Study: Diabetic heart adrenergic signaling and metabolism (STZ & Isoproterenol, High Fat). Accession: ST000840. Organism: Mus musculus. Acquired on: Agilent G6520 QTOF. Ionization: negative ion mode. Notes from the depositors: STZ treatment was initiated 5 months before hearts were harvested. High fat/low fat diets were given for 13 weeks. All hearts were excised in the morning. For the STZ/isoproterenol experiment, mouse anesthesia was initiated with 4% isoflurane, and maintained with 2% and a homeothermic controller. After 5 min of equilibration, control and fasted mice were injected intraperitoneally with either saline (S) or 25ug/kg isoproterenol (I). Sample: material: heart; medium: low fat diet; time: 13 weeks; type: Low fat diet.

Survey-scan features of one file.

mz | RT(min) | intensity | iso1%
780.539 | 33.16 | 1.1e3 | -
285.083 | 33.16 | 1.0e3 | -
422.208 | 33.16 | 7.4e2 | -
824.524 | 33.18 | 1.1e3 | -
842.517 | 33.18 | 1.1e3 | -
804.543 | 33.18 | 9.3e2 | -
867.534 | 33.21 | 1.0e3 | -
728.509 | 33.21 | 7.4e2 | -
465.109 | 33.25 | 1.0e3 | -
758.490 | 33.25 | 8.2e2 | -
813.506 | 33.25 | 7.3e2 | -
837.513 | 33.28 | 1.6e3 | -
177.030 | 33.28 | 7.4e2 | -
801.531 | 33.30 | 9.9e2 | -
849.523 | 33.31 | 1.4e3 | -
804.542 | 33.31 | 1.1e3 | -
864.537 | 33.33 | 1.0e3 | -
848.536 | 33.35 | 3.5e3 | -
233.028 | 33.36 | 9.7e2 | -
803.546 | 33.36 | 7.3e2 | -
612.487 | 33.40 | 1.3e3 | -
248.959 | 33.40 | 1.2e3 | -
631.517 | 33.41 | 1.4e3 | -
247.031 | 33.41 | 1.4e3 | -
806.551 | 33.41 | 9.6e2 | -
819.533 | 33.41 | 9.4e2 | -
908.567 | 33.41 | 7.7e2 | -
275.091 | 33.43 | 1.0e3 | -
285.084 | 33.43 | 1.0e3 | -
886.519 | 33.43 | 8.5e2 | -
284.251 | 33.43 | 7.9e2 | -
289.042 | 33.44 | 9.4e2 | -
900.532 | 33.46 | 1.7e3 | -
780.535 | 33.48 | 8.9e2 | -
835.538 | 33.51 | 8.4e2 | -
257.911 | 33.51 | 7.8e2 | -
603.938 | 33.53 | 9.2e2 | -
819.550 | 33.53 | 8.7e2 | -
806.536 | 33.54 | 9.1e2 | -
285.081 | 33.54 | 8.9e2 | -
785.541 | 33.54 | 8.0e2 | -
899.531 | 33.58 | 2.9e3 | -
232.910 | 33.59 | 1.1e3 | -
465.106 | 33.63 | 1.0e3 | -
744.527 | 33.63 | 9.0e2 | -
280.219 | 33.63 | 7.3e2 | -
840.513 | 33.64 | 8.1e2 | -
804.546 | 33.66 | 1.0e3 | -
842.529 | 33.68 | 1.1e3 | -
247.031 | 33.69 | 1.2e3 | -
788.502 | 33.69 | 1.1e3 | 41
806.548 | 33.69 | 1.1e3 | -
198.942 | 33.71 | 1.0e3 | -
752.492 | 33.73 | 8.8e2 | -
233.032 | 33.73 | 7.8e2 | -
875.526 | 33.73 | 7.5e2 | -
867.544 | 33.74 | 1.0e3 | -
807.521 | 33.76 | 7.7e2 | -
644.568 | 33.76 | 7.7e2 | -
685.567 | 33.76 | 7.5e2 | 70
874.537 | 33.78 | 8.0e2 | -
744.531 | 33.79 | 8.2e2 | -
840.530 | 33.79 | 8.2e2 | -
271.086 | 33.79 | 7.8e2 | -
208.921 | 33.81 | 7.9e2 | -
873.557 | 33.84 | 2.0e3 | -
851.462 | 33.84 | 7.5e2 | -
247.030 | 33.86 | 1.3e3 | -
256.221 | 33.86 | 1.0e3 | -
325.015 | 33.86 | 9.3e2 | -
644.561 | 33.88 | 1.0e3 | -
672.524 | 33.88 | 7.6e2 | -
787.501 | 33.89 | 1.9e3 | -
842.535 | 33.89 | 1.0e3 | 55
671.563 | 33.89 | 7.6e2 | -
751.496 | 33.93 | 9.1e2 | -
752.499 | 33.94 | 8.8e2 | -
285.084 | 33.99 | 1.1e3 | -
867.554 | 33.99 | 7.8e2 | -
781.483 | 33.99 | 7.7e2 | -
813.499 | 34.01 | 1.0e3 | 46
391.268 | 34.03 | 1.2e3 | -
636.190 | 34.03 | 8.5e2 | -
762.486 | 34.03 | 7.5e2 | -
875.518 | 34.03 | 7.5e2 | -
818.532 | 34.04 | 1.3e3 | -
668.546 | 34.04 | 8.6e2 | -
751.504 | 34.06 | 1.1e3 | -
868.549 | 34.09 | 8.5e2 | -
422.209 | 34.11 | 9.4e2 | -
208.921 | 34.12 | 8.5e2 | -
820.549 | 34.14 | 2.2e3 | 51
247.033 | 34.16 | 1.2e3 | -
842.544 | 34.16 | 1.1e3 | -
136.882 | 34.17 | 8.0e2 | -
835.559 | 34.19 | 8.4e2 | -
198.942 | 34.21 | 1.0e3 | -
874.527 | 34.22 | 1.0e3 | -
699.489 | 34.22 | 8.1e2 | 68
899.546 | 34.24 | 1.0e3 | -
